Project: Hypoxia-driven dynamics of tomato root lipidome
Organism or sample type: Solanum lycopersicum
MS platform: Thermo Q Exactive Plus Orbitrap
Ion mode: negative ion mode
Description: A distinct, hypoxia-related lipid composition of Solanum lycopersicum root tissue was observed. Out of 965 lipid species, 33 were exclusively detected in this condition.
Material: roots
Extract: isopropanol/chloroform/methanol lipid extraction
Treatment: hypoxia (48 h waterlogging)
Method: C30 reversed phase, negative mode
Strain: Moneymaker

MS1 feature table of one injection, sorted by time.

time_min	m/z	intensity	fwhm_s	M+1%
0.06	249.9780	2.8e5	7	-
0.06	197.8072	2.0e5	7	-
0.06	176.9124	2.0e5	7	-
0.06	195.8102	1.6e5	7	-
0.09	247.8795	1.5e5	15	-
0.09	325.8960	8.5e4	10	-
0.09	180.8916	5.6e4	17	-
0.13	117.0179	5.9e4	4	-
0.15	117.9177	3.8e5	10	-
0.15	134.9206	1.4e5	3	-
0.17	114.9327	4.1e5	21	3
0.18	173.0810	3.5e5	5	8
0.18	159.0652	2.4e5	4	-
0.18	112.9978	1.0e5	5	-
0.18	134.0458	6.4e4	5	-
0.19	116.0340	5.4e4	11	-
0.21	131.0337	1.9e5	9	-
0.21	144.9799	8.5e4	9	-
0.21	112.9801	6.0e4	12	-
0.27	112.9809	5.9e4	9	-
0.29	144.9167	1.0e5	11	-
0.29	115.9606	5.5e4	3	-
0.31	144.9781	8.2e4	4	-
0.31	115.9593	8.0e4	4	-
0.32	115.9150	8.9e4	11	-
0.33	117.9238	1.2e5	35	-
0.33	144.8665	8.3e4	9	-
0.34	130.9277	2.1e5	18	-
0.34	144.9165	9.6e4	15	-
0.35	131.9144	3.8e5	3	-
0.35	117.9177	3.7e5	3	-
0.35	144.9175	9.5e4	11	-
0.35	116.9237	6.7e4	14	-
0.36	148.9379	5.5e4	7	-
0.37	102.9306	7.2e4	3	-
0.38	146.9375	8.0e4	5	-
0.39	146.9221	1.6e5	11	-
0.39	158.9771	6.3e4	3	-
0.40	115.8796	7.3e4	7	-
0.43	100.9245	3.6e5	4	-
0.45	115.9589	6.1e4	4	-
0.46	144.9775	6.2e4	5	16
0.47	100.9245	3.9e5	2	-
0.48	158.9771	6.2e4	24	-
0.49	100.9245	3.2e5	2	-
0.51	144.9785	7.9e4	2	-
0.51	113.0230	6.8e4	3	-
0.51	115.9594	7.7e4	4	-
0.52	102.9305	6.8e4	3	-
0.53	131.9144	3.4e5	8	-
0.53	115.9155	7.6e4	16	-
0.53	146.9375	7.4e4	7	-
0.53	148.9379	6.5e4	21	-
0.53	114.9327	2.9e5	3	-
0.55	146.9222	1.3e5	2	-
0.58	115.9158	5.7e4	3	-
0.58	113.0231	5.6e4	3	-
0.59	115.9600	6.9e4	6	-
0.59	193.9308	5.3e4	30	-
0.64	144.9166	9.2e4	13	-
0.64	115.8793	7.0e4	13	-
0.65	144.9778	6.8e4	3	-
0.65	118.9314	5.5e4	21	-
0.66	117.9350	3.2e5	21	-
0.66	117.9177	2.9e5	3	-
0.67	160.9344	5.8e4	38	-
0.67	115.9603	6.8e4	4	-
0.67	113.0230	6.0e4	3	-
0.69	100.9245	3.8e5	6	7
0.70	117.9177	2.8e5	3	-
0.70	115.8795	6.6e4	3	-
0.71	134.8934	4.1e5	7	-
0.71	146.9375	6.9e4	7	-
0.73	131.9144	3.4e5	4	-
0.75	144.8659	7.2e4	10	-
0.76	100.9245	3.6e5	4	-
0.76	130.9277	1.7e5	7	-
0.76	115.9152	7.4e4	8	-
0.78	146.9375	6.8e4	4	-
0.80	119.9230	7.2e4	12	-
0.80	144.9794	6.9e4	5	-
0.80	115.9602	6.9e4	5	-
0.81	100.9245	3.6e5	5	-
0.81	144.9168	8.8e4	13	-
0.81	115.9155	7.7e4	6	-
0.82	131.9144	3.6e5	6	-
0.82	117.9177	2.8e5	9	-
0.82	114.9327	2.6e5	9	-
0.82	147.9200	1.2e5	7	-
0.83	165.8934	2.1e5	2	-
0.83	130.9277	1.7e5	5	-
0.83	118.9255	1.5e5	10	-
0.83	132.8989	1.1e5	5	-
0.83	164.8966	6.9e4	2	-
0.83	171.9460	5.6e4	26	-
0.85	261.9142	1.3e5	13	-
0.85	173.8682	9.8e4	6	-
0.88	403.1400	3.8e5	10	-
0.88	238.9315	3.3e5	6	-
0.88	301.0714	3.2e5	11	-
